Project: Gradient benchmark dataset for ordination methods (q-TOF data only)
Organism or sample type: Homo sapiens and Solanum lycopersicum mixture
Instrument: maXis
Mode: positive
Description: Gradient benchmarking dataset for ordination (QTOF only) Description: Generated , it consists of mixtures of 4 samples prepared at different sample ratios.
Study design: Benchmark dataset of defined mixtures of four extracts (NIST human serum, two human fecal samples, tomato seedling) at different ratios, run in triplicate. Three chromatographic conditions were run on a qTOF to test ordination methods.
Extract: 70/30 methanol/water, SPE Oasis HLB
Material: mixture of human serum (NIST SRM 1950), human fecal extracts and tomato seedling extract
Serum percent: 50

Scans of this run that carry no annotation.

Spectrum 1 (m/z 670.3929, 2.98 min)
133.088	100
144.079	36
166.089	20
177.114	82
188.105	34
210.120	36
221.140	66
243.123	13
283.178	29
508.207	25
523.272	17
569.322	17
595.332	14
622.040	22
633.304	17
667.374	42
667.877	53
668.873	19

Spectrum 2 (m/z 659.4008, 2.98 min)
87.047	7
89.062	15
131.071	11
133.088	100
134.091	7
159.101	4
177.114	50
178.113	7
221.140	9
283.174	13
287.151	6
331.166	5
375.201	4
391.200	4
435.218	5
463.259	5
523.272	5
602.020	10

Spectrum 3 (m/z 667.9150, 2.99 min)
89.062	12
133.087	100
135.102	14
144.079	18
166.091	13
175.100	9
177.113	69
188.103	13
221.141	21
223.151	10
283.162	12
287.139	9
508.208	16
551.324	9
602.018	12
622.029	69
633.288	25
657.354	10

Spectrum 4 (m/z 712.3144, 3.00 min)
91.055	1
147.046	5
175.041	3
179.071	8
207.067	18
208.070	2
251.092	100
252.097	11
253.097	4
403.137	4
653.228	1
709.466	3

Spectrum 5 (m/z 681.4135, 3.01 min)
89.061	28
131.071	10
133.087	100
134.091	5
144.079	10
166.090	12
175.099	7
177.114	80
207.066	7
221.082	15
221.140	24
243.123	6
265.165	7
283.180	10
284.178	6
287.145	7
375.205	5
463.260	5

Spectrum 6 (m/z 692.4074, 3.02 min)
89.062	33
133.086	100
144.079	50
166.092	31
175.097	11
177.113	65
188.107	28
221.141	20
283.177	21
540.001	15
602.029	17
689.381	50
689.884	36
690.381	29
690.885	16

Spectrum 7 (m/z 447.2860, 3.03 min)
87.044	6
89.061	32
102.067	5
107.085	5
113.059	5
128.070	11
129.080	4
133.086	32
173.137	5
177.114	12
239.155	4
255.211	4
273.220	7
284.174	4
324.146	6
430.333	100
431.337	18
432.339	4

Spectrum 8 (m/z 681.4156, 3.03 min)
87.045	8
89.060	14
117.095	6
133.087	100
134.092	11
144.082	8
166.090	8
175.101	6
177.113	75
221.084	7
221.140	28
243.122	8
283.179	14
331.182	7
419.226	5
463.250	7
479.243	6
611.329	7

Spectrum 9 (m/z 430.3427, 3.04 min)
100.076	14
105.073	5
128.072	100
140.107	10
145.103	5
147.120	12
149.132	7
156.079	5
159.117	7
161.135	23
178.124	5
227.182	5
255.210	21
256.215	6
273.225	19
412.287	4
412.322	11
413.315	5

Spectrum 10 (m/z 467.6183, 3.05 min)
89.059	24
124.082	7
131.074	9
133.088	100
161.132	10
177.113	51
187.152	8
199.093	9
287.143	9
331.171	11
349.186	16
391.192	9
393.212	22
419.225	9
435.225	7
437.243	25
438.239	9
463.250	12

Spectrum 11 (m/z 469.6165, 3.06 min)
89.060	31
102.070	12
131.072	10
133.087	100
134.091	10
144.077	11
177.114	68
199.100	10
221.138	12
287.152	8
305.159	8
331.172	12
349.184	29
375.199	9
391.199	12
393.209	24
435.218	11
437.233	25

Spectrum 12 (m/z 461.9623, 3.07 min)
73.027	4
87.046	9
89.060	54
90.063	6
102.066	11
113.061	5
124.080	4
126.090	4
131.071	6
133.087	100
134.090	10
139.043	4
159.097	5
177.113	37
221.142	10
239.153	7
297.091	4
297.127	10
